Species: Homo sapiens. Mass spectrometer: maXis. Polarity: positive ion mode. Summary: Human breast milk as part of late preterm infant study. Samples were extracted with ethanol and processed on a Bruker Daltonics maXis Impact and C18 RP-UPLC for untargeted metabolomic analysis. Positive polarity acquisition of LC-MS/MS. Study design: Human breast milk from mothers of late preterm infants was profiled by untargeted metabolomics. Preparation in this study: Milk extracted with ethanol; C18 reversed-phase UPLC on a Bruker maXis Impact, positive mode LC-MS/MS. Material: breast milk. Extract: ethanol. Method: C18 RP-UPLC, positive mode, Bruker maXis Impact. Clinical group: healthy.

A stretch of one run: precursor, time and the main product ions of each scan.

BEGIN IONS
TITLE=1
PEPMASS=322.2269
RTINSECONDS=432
81.0714 7
85.1022 5
95.0852 8
109.1021 5
112.0287 10
131.0008 42
149.0117 38
167.0249 18
211.2053 8
223.0472 18
267.1630 12
285.1741 36
285.2445 8
286.1802 9
303.1165 4
303.1833 100
304.1862 14
END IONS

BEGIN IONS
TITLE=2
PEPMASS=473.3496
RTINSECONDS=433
95.0860 4
112.0288 29
121.0341 10
131.0010 15
149.0125 21
167.0208 13
211.2044 7
217.1275 60
223.0499 42
226.1320 10
267.1638 8
285.1744 23
285.2435 8
286.1813 6
303.1850 64
304.1872 10
321.1963 8
322.2275 100
322.7278 34
323.2294 6
331.2315 5
341.2033 5
342.7425 4
359.2111 49
360.2153 8
377.2251 29
END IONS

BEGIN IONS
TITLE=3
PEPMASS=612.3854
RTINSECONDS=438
136.0759 87
137.0811 7
154.0842 24
155.0886 5
172.0982 36
184.0753 5
190.1089 9
216.0390 6
234.0520 45
235.0592 5
290.0784 38
294.3170 6
341.3079 6
425.3261 16
466.3293 8
558.2880 6
558.3556 100
559.3619 29
560.3574 9
END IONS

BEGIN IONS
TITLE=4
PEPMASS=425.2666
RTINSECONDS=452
131.0048 6
281.1339 7
337.2057 3
365.1134 5
365.1963 13
367.1931 7
368.2024 5
380.3900 5
425.2658 100
END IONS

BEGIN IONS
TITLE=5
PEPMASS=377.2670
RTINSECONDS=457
81.0689 4
131.0045 7
131.0845 7
149.0122 10
287.2364 4
319.1951 8
320.2039 4
337.2051 21
338.2098 13
377.2665 100
END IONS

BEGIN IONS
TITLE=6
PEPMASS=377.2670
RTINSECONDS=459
131.0033 12
149.0150 7
167.0227 5
319.1953 6
320.1912 6
337.2047 23
338.2090 9
377.2658 100
END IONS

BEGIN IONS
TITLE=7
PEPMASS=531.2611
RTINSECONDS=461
319.1097 3
375.1714 10
376.1786 2
431.2313 5
432.2378 1
487.2997 2
529.2834 1
531.2618 100
END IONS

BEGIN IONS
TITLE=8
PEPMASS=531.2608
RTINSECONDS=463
319.1083 6
375.1751 16
376.1774 8
431.2340 12
487.2961 3
489.2959 6
531.2609 100
END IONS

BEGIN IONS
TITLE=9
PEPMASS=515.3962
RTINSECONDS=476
112.0283 18
131.0019 8
149.0117 11
167.0237 6
223.0490 24
231.1426 50
240.1478 8
295.1959 7
313.2060 19
313.2749 4
331.2165 34
350.2577 100
350.7597 46
351.2634 13
387.2410 23
388.2484 5
405.2532 11
END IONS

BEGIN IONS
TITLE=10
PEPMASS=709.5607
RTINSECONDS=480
353.2667 100
354.2697 19
379.2828 83
380.2863 19
END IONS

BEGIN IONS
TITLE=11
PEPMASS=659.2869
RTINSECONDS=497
184.0729 3
351.2293 19
352.2296 4
583.2517 3
639.3068 3
659.2866 100
END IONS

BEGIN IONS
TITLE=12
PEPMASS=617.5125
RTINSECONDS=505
289.9422 5
331.9547 9
351.9572 7
353.9526 4
391.9776 4
393.9699 22
413.9761 9
415.9706 14
455.9895 17
475.9956 16
477.9888 29
540.0065 91
541.0018 5
558.0164 29
617.5109 100
END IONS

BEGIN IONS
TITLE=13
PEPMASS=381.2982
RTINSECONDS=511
130.9995 7
142.9992 8
145.0173 5
153.0253 4
157.0169 3
159.0094 3
167.0326 4
174.9896 6
176.9844 7
181.0489 4
185.0103 7
187.0083 4
189.0047 15
190.9999 4
199.0054 4
199.0264 6
203.0223 5
217.0386 3
338.3395 3
381.2976 100
END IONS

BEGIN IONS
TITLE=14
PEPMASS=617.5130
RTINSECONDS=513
289.9409 3
290.9258 2
331.9554 4
351.9614 3
393.9708 10
413.9759 5
415.9706 7
455.9867 8
457.9819 3
475.9962 9
477.9903 17
540.0068 47
541.0085 2
558.0170 16
602.0287 2
617.5118 100
END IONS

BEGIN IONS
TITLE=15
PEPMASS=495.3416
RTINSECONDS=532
495.3403 100
END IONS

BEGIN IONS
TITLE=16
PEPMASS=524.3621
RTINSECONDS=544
381.3310 3
389.2516 2
524.3614 100
END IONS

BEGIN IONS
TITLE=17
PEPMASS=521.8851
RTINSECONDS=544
381.3291 100
END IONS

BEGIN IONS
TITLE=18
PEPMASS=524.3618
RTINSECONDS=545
381.3319 4
522.5936 5
524.3608 100
END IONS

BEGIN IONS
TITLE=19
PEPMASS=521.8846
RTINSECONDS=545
184.8893 100
END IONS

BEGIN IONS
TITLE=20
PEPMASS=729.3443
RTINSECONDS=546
184.0733 100
185.0782 5
729.3456 13
END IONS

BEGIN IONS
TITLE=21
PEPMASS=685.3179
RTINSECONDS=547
119.0535 3
133.0859 4
147.0468 3
184.0734 8
685.3153 100
END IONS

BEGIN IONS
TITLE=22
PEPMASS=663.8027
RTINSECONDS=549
622.0235 8
661.5406 9
663.8064 100
END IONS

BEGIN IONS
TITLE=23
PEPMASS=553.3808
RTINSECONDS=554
142.9425 2
550.6299 10
551.6279 3
553.3802 100
END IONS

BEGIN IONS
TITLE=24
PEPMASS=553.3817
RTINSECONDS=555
142.9386 2
550.6269 6
551.6305 4
553.3821 100
END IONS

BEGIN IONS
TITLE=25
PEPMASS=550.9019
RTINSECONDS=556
173.1602 100
END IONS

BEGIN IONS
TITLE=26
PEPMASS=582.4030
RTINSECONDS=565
582.4021 100
END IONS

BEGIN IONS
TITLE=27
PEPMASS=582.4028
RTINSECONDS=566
173.1490 1
582.4036 100
END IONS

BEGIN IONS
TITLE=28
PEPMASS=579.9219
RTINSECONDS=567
115.1123 86
173.1528 100
END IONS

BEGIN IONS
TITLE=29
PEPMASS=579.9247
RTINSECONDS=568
173.1558 100
577.5186 50
END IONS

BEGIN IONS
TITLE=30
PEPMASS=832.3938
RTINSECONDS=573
89.0604 3
133.0837 4
144.0781 2
184.0732 3
829.0254 5
830.4134 3
832.3923 100
END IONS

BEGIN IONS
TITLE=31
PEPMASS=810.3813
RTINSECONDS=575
133.0859 4
166.0925 4
177.1119 4
184.0736 49
810.3776 100
END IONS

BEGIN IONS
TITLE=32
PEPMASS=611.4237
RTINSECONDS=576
115.1113 2
313.2729 1
611.4232 100
END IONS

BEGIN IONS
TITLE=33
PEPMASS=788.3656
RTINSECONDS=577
184.0732 100
185.0779 5
603.5426 7
605.5412 6
617.5085 12
618.5237 8
786.5981 6
788.3639 51
END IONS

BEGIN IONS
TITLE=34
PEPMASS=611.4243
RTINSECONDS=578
115.1111 1
173.1533 1
313.2712 1
427.3059 1
609.3671 1
611.4236 100
END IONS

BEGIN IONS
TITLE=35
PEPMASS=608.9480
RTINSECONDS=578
115.0947 47
115.1120 60
173.1541 100
185.1334 48
371.2393 44
387.2693 43
607.4276 51
END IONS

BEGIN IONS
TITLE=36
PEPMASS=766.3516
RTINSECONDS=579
184.0740 100
185.0772 9
762.6054 5
763.6080 7
766.3552 30
END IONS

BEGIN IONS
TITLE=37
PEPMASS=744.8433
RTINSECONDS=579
89.0587 3
109.1018 3
133.0864 4
149.0468 3
151.1460 3
177.1139 3
184.0710 11
337.2708 3
601.5222 15
602.5167 6
603.5335 13
604.5375 11
605.5521 31
606.5549 10
607.5486 4
744.8394 100
END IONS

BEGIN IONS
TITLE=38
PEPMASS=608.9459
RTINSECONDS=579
115.1097 51
173.1551 100
185.1338 49
END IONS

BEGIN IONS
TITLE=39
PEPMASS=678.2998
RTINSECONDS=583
86.0962 4
124.9999 6
184.0732 100
185.0742 4
617.5035 4
678.2999 47
END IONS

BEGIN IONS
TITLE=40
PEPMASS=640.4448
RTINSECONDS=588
173.1536 2
640.4437 100
END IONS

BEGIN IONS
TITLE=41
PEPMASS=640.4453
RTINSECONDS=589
115.1110 1
173.1547 1
231.1993 1
369.2645 1
640.4444 100
END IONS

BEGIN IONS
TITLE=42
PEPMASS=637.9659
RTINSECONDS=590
115.1126 23
117.0932 27
173.1535 77
214.1506 26
268.2987 100
269.3091 54
286.3138 24
368.3929 28
618.6567 24
END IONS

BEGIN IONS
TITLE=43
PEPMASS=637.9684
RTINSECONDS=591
115.1136 43
117.0873 31
173.1532 57
231.1976 35
268.2995 100
269.3045 25
368.3874 24
618.6589 32
END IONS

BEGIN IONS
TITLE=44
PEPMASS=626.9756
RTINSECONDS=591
115.1116 16
117.0913 4
173.1531 21
231.1987 7
369.2621 8
387.2699 6
429.2793 4
477.9967 5
542.0074 6
622.0239 5
623.0323 12
623.9492 5
624.0327 100
625.0328 15
END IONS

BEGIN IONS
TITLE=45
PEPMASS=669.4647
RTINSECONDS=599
173.1540 2
669.4644 100
END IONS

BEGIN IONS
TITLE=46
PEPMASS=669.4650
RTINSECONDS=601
173.1539 1
669.4658 100
END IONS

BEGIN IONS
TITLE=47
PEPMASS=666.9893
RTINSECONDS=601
115.1113 77
173.1543 100
185.1310 70
292.1868 46
END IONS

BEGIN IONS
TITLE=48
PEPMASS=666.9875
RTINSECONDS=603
115.1120 88
173.1530 100
429.2758 36
END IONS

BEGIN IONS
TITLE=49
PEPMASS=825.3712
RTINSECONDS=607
133.0887 10
747.0115 4
825.3734 100
END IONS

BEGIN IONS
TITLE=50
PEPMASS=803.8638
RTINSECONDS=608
119.0516 2
133.0871 5
147.0495 3
803.8621 100
END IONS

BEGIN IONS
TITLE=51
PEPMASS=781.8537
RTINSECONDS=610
133.0845 4
147.0472 5
184.0708 6
781.8516 100
END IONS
